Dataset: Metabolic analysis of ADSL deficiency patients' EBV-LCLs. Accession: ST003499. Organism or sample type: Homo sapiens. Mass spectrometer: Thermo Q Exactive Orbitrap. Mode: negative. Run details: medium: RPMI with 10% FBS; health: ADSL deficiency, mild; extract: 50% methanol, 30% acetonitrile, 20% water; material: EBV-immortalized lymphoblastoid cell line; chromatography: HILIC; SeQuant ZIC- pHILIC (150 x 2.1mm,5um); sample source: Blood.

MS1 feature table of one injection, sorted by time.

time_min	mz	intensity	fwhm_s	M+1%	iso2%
2.58	111.009	5.7e4	38	-	-
2.58	156.030	5.6e4	14	-	-
2.60	482.255	5.8e5	6	66	-
2.60	191.083	5.5e5	5	-	-
2.60	162.023	1.8e5	5	-	-
2.60	470.255	1.4e5	5	-	-
2.60	201.088	1.3e5	6	-	-
2.60	172.098	9.9e4	8	-	-
2.60	494.255	9.4e4	6	-	-
2.60	217.119	7.8e4	5	-	-
2.62	115.040	5.8e5	108	-	-
2.62	192.034	4.4e5	9	-	-
2.62	136.991	1.6e5	6	-	-
2.62	481.247	1.3e5	8	71	-
2.62	154.015	6.4e4	9	-	-
2.62	99.926	4.9e4	30	-	-
2.64	178.815	3.8e5	44	-	-
2.64	176.817	2.9e5	29	-	-
2.64	114.936	1.4e5	29	-	-
2.64	213.053	9.0e4	9	-	-
2.64	514.673	6.0e4	15	-	-
2.64	169.009	4.8e4	5	-	-
2.66	136.040	5.0e4	44	-	-
2.69	254.698	1.2e5	20	-	-
2.69	94.993	6.0e4	9	-	-
2.71	297.244	7.5e4	30	-	-
2.71	131.013	5.6e4	11	-	-
2.73	164.035	1.6e5	68	-	-
2.73	133.051	1.1e5	25	-	-
2.73	150.056	6.9e4	15	-	-
2.75	195.906	1.1e5	51	-	-
2.75	118.051	5.6e4	43	-	-
2.77	85.030	4.4e5	33	-	-
2.79	94.993	5.7e4	8	-	-
2.79	158.851	5.3e4	20	-	-
2.81	73.030	5.4e5	177	-	-
2.81	179.035	1.9e5	20	-	-
2.83	281.099	1.6e5	23	-	-
2.83	374.245	7.7e4	16	-	-
2.85	312.012	1.1e5	76	-	-
2.85	268.925	8.5e4	62	-	-
2.85	298.030	5.4e4	23	-	-
2.88	178.051	5.5e5	20	-	-
2.88	162.077	3.2e5	10	-	-
2.88	125.900	2.4e5	17	-	-
2.88	140.986	5.6e4	39	-	-
2.90	115.040	4.9e5	20	-	-
2.90	88.040	1.9e5	38	-	-
2.90	269.212	8.3e4	42	-	-
2.90	392.069	6.9e4	22	-	-
2.90	186.150	4.9e4	8	-	-
2.92	78.919	2.5e5	68	-	-
2.92	144.030	6.9e4	24	-	-
2.92	292.141	6.5e4	9	-	-
2.92	198.041	6.3e4	20	-	-
2.92	230.140	5.2e4	8	-	-
2.94	300.028	5.8e4	22	-	-
2.94	108.046	5.6e4	38	-	-
2.94	103.015	5.2e4	53	-	-
2.96	174.955	1.4e5	59	-	-
2.96	240.085	9.8e4	23	-	-
2.96	180.034	9.0e4	30	-	-
2.98	110.976	1.5e5	19	-	-
2.98	202.072	7.0e4	17	-	-
2.98	180.042	6.3e4	24	-	-
2.98	219.141	6.3e4	38	-	-
2.98	219.206	4.9e4	10	-	-
3.00	166.018	6.1e5	6	6	-
3.00	185.013	6.4e4	19	-	-
3.00	99.020	6.1e4	123	-	-
3.02	198.023	4.9e4	66	-	-
3.05	76.970	2.5e5	9	-	-
3.05	83.036	7.5e4	33	-	-
3.05	262.067	5.5e4	17	-	-
3.07	148.007	6.0e4	22	-	-
3.09	166.018	6.7e5	18	5	-
3.09	190.072	1.8e5	24	-	-
3.09	215.129	6.6e4	37	-	-
3.11	173.045	6.0e5	24	10	-
3.11	272.883	7.8e4	56	-	-
3.11	219.190	4.9e4	24	-	-
3.13	172.062	1.1e5	25	-	-
3.15	329.086	1.6e5	13	-	-
3.15	189.041	7.1e4	28	-	-
3.15	243.081	6.1e4	20	-	-
3.15	440.861	5.8e4	39	-	-
3.15	207.830	5.2e4	41	-	-
3.17	129.092	6.8e5	10	-	-
3.17	123.902	6.4e5	22	-	-
3.17	125.900	2.2e5	18	-	-
3.17	114.936	1.2e5	21	-	-
3.17	346.016	8.1e4	10	-	-
3.19	266.090	1.4e5	10	-	-
3.19	156.943	7.8e4	75	-	-
3.19	348.014	6.1e4	14	-	-
3.19	188.982	5.4e4	18	-	-
3.21	228.932	5.8e5	75	-	-
3.21	232.925	2.5e5	53	-	-
3.21	173.957	2.2e5	58	16	-
3.21	312.915	1.0e5	71	-	-
3.23	294.904	2.4e5	67	-	-
3.23	196.029	1.8e5	21	-	-
3.23	135.051	4.9e4	13	-	-
3.26	89.032	9.6e4	11	-	-
3.26	219.208	5.4e4	8	-	-
3.28	90.971	1.9e5	239	-	-
3.28	206.950	1.5e5	73	-	-
3.28	254.882	1.2e5	56	-	-
3.28	194.940	5.7e4	43	-	-
3.30	116.929	5.0e5	105	-	-
3.30	82.954	3.3e5	20	-	-
3.30	76.970	2.8e5	15	-	-
3.30	182.054	1.9e5	23	-	-
3.30	84.951	1.3e5	20	-	-
3.30	163.040	4.8e4	34	-	-
3.32	94.030	1.2e5	53	-	-
3.32	219.165	1.1e5	68	-	-
3.32	221.012	8.5e4	4	-	-
3.34	187.042	1.7e5	19	-	-
3.34	400.868	1.5e5	62	-	-
3.34	307.112	1.1e5	28	-	-
3.34	186.046	5.9e4	8	-	-
3.36	178.072	8.8e4	15	-	-
3.36	237.150	4.9e4	28	-	-
3.38	129.056	4.6e5	21	-	-
3.38	125.900	2.3e5	13	-	-
3.38	334.897	2.2e5	68	-	-
3.38	272.922	7.7e4	63	-	-
3.38	134.973	6.9e4	59	-	-
3.38	244.906	6.6e4	67	-	-
3.40	154.947	2.9e5	57	-	-
3.42	80.917	2.8e5	54	-	-
3.44	156.963	7.9e4	15	-	-
3.44	170.090	6.8e4	79	-	-
3.44	96.960	6.2e4	30	-	-
3.44	219.207	5.2e4	10	-	-
3.47	96.985	8.4e4	46	-	-
3.47	223.109	4.9e4	25	-	-
3.47	226.761	4.8e4	18	-	-
3.51	112.052	4.2e5	14	-	-
3.51	125.900	2.0e5	8	-	-
3.53	114.936	1.3e5	10	-	-
3.53	89.022	1.2e5	14	-	-
3.53	89.033	8.3e4	8	-	-
3.53	377.983	7.7e4	62	-	-
3.55	115.040	4.9e5	61	-	-
3.55	89.027	1.3e5	10	-	-
3.55	89.016	9.0e4	11	-	-
3.55	283.078	8.5e4	27	-	-
3.55	264.161	7.6e4	139	-	-
3.55	238.979	5.3e4	33	-	-
3.59	101.981	7.0e4	19	-	-
3.59	310.878	5.3e4	21	-	-
3.61	125.900	1.8e5	6	-	-
3.63	148.062	2.9e5	15	-	-
3.63	92.996	7.0e4	62	-	-
3.65	129.056	4.7e5	14	-	-
3.65	313.931	1.1e5	29	-	-
3.68	120.067	9.0e4	37	-	-
3.68	249.049	8.7e4	13	-	-
3.70	235.954	4.0e5	28	-	-
3.70	211.057	6.4e4	11	-	-
3.70	147.045	5.8e4	18	-	-
3.72	73.030	4.8e5	14	-	-
3.72	126.905	1.6e5	139	-	-
3.72	204.064	7.1e4	13	-	-
3.72	338.037	6.0e4	18	-	-
3.72	300.120	4.8e4	13	-	-
3.74	306.058	4.9e5	13	12	-
3.74	243.062	2.0e5	13	-	-
3.74	324.987	5.2e4	11	-	-
3.74	267.084	4.9e4	14	-	-
3.76	125.900	2.6e5	14	-	-
3.76	215.838	6.4e4	30	-	-
3.76	183.139	6.4e4	17	-	-
3.78	237.092	4.0e5	28	10	-
3.78	135.066	2.0e5	13	-	-
3.78	444.200	1.1e5	38	-	-
3.80	123.902	6.7e5	30	-	-
3.80	128.018	1.6e5	8	-	-
3.80	137.001	5.2e4	13	-	-
3.82	129.056	4.2e5	5	-	-
3.85	372.105	1.2e5	13	-	-
3.85	361.947	1.2e5	34	-	-
3.85	152.002	7.3e4	17	-	-
3.87	128.020	2.0e5	10	-	-
3.87	163.113	6.3e4	9	-	-
3.89	128.050	2.5e5	5	-	-
3.89	128.025	7.3e4	10	-	-
3.89	191.031	5.3e4	10	-	-
3.91	128.030	4.8e5	11	-	-
3.91	129.032	2.3e5	11	-	-
3.91	212.018	2.1e5	33	-	-
3.91	78.919	1.7e5	10	-	-
3.91	268.079	4.9e4	8	-	-
3.93	255.982	3.0e5	35	-	-
3.93	125.900	2.4e5	13	-	-
3.93	135.031	1.9e5	14	-	-
3.93	301.042	1.5e5	26	-	-
3.93	339.124	7.9e4	13	-	-
